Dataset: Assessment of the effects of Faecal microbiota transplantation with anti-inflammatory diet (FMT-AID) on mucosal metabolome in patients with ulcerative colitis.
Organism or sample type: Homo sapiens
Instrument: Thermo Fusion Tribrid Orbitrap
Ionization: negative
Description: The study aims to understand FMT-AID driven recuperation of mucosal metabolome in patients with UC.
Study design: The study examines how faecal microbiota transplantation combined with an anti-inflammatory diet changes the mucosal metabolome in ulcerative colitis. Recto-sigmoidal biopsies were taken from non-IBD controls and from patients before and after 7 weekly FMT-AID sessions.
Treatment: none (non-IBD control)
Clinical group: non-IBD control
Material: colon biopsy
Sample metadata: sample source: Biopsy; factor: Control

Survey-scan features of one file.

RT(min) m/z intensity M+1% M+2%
11.45 499.2793 4.3e4 - -
11.45 109.0722 3.5e4 - -
11.45 109.3210 2.7e4 - -
11.45 137.8918 2.6e4 - -
11.45 327.2909 2.3e4 - -
11.45 493.7430 2.1e4 - -
11.45 437.2397 1.9e4 - -
11.45 576.2015 1.7e4 - -
11.48 369.2053 2.6e5 21 -
11.48 596.3944 2.3e5 29 -
11.48 257.2277 2.1e5 15 -
11.48 390.3153 1.6e5 25 28
11.48 478.3303 1.5e5 29 -
11.48 128.9497 1.4e5 - -
11.48 534.2822 1.2e5 - -
11.48 572.2593 1.1e5 23 -
11.48 494.2431 8.7e4 21 25
11.48 566.2200 7.5e4 - -
11.48 516.3466 6.2e4 37 -
11.48 337.1945 5.1e4 - -
11.48 521.2620 4.6e4 26 -
11.48 566.2418 3.7e4 - -
11.48 449.1497 3.4e4 - -
11.48 427.1793 3.3e4 - -
11.48 437.1919 3.0e4 - -
11.48 590.2177 2.8e4 - -
11.48 375.1335 2.2e4 - -
11.48 584.2146 2.1e4 - -
11.48 520.2460 2.1e4 - -
11.48 430.1470 1.9e4 - -
11.48 381.3380 1.4e4 - -
11.51 486.2999 2.3e5 24 -
11.51 377.1431 1.5e5 - -
11.51 375.2758 7.3e4 - -
11.51 337.3117 7.1e4 25 -
11.51 660.3506 3.4e4 - -
11.51 582.3341 2.8e4 - -
11.51 520.3775 2.4e4 - -
11.51 604.2358 2.1e4 - -
11.51 778.5616 1.7e4 - -
11.51 392.2930 1.4e4 - -
11.54 594.3401 1.4e5 - -
11.54 802.5623 1.4e5 41 -
11.54 516.3233 1.1e5 - -
11.54 789.2262 6.2e4 51 -
11.54 572.2982 5.1e4 - -
11.54 466.3300 4.5e4 - -
11.54 489.2862 3.2e4 - -
11.54 576.3296 3.2e4 - -
11.54 345.2051 3.1e4 - -
11.54 425.1485 2.5e4 - -
11.54 543.3425 2.3e4 - -
11.54 406.1461 2.2e4 - -
11.54 703.2798 2.1e4 - -
11.54 581.5272 1.4e4 - -
11.54 546.3941 1.3e4 - -
11.57 550.3524 2.5e5 27 -
11.57 538.2254 8.5e4 - -
11.57 359.2961 7.6e4 29 -
11.57 667.4740 3.6e4 - -
11.57 217.9525 1.6e4 - -
11.57 598.5177 1.5e4 - -
11.60 462.2783 1.4e5 37 -
11.60 462.3158 9.1e4 - -
11.60 269.2490 6.2e4 - -
11.60 462.2726 5.0e4 - -
11.60 530.3248 1.9e4 - -
11.63 580.3631 1.7e5 31 -
11.63 370.2969 1.4e5 20 -
11.63 369.1745 1.0e5 13 -
11.63 115.5747 4.4e4 - -
11.63 636.3506 2.5e4 - -
11.63 115.5760 2.3e4 - -
11.63 558.3341 2.3e4 - -
11.63 360.2681 2.2e4 - -
11.63 560.2305 1.8e4 - -
11.66 462.2815 1.9e5 27 -
11.66 598.2750 1.3e5 29 -
11.66 520.2582 1.1e5 - -
11.66 592.2580 8.7e4 26 -
11.66 489.2537 7.3e4 23 -
11.66 547.2769 4.4e4 - -
11.66 462.3304 4.2e4 - -
11.66 410.3284 3.9e4 - -
11.66 479.2248 3.7e4 - -
11.66 522.2550 3.3e4 - -
11.66 610.2311 3.1e4 - -
11.66 546.2617 2.9e4 - -
11.66 616.2335 2.8e4 - -
11.66 525.2949 2.5e4 - -
11.66 480.3295 2.4e4 - -
11.66 666.2629 2.1e4 - -
11.66 576.2806 2.0e4 - -
11.66 506.2438 1.9e4 - -
11.66 660.2459 1.9e4 - -
11.66 602.2182 1.6e4 - -
11.66 465.0698 1.4e4 - -
11.66 668.4768 1.4e4 - -
11.69 548.2979 2.3e5 24 -
11.69 494.3260 1.2e5 24 -
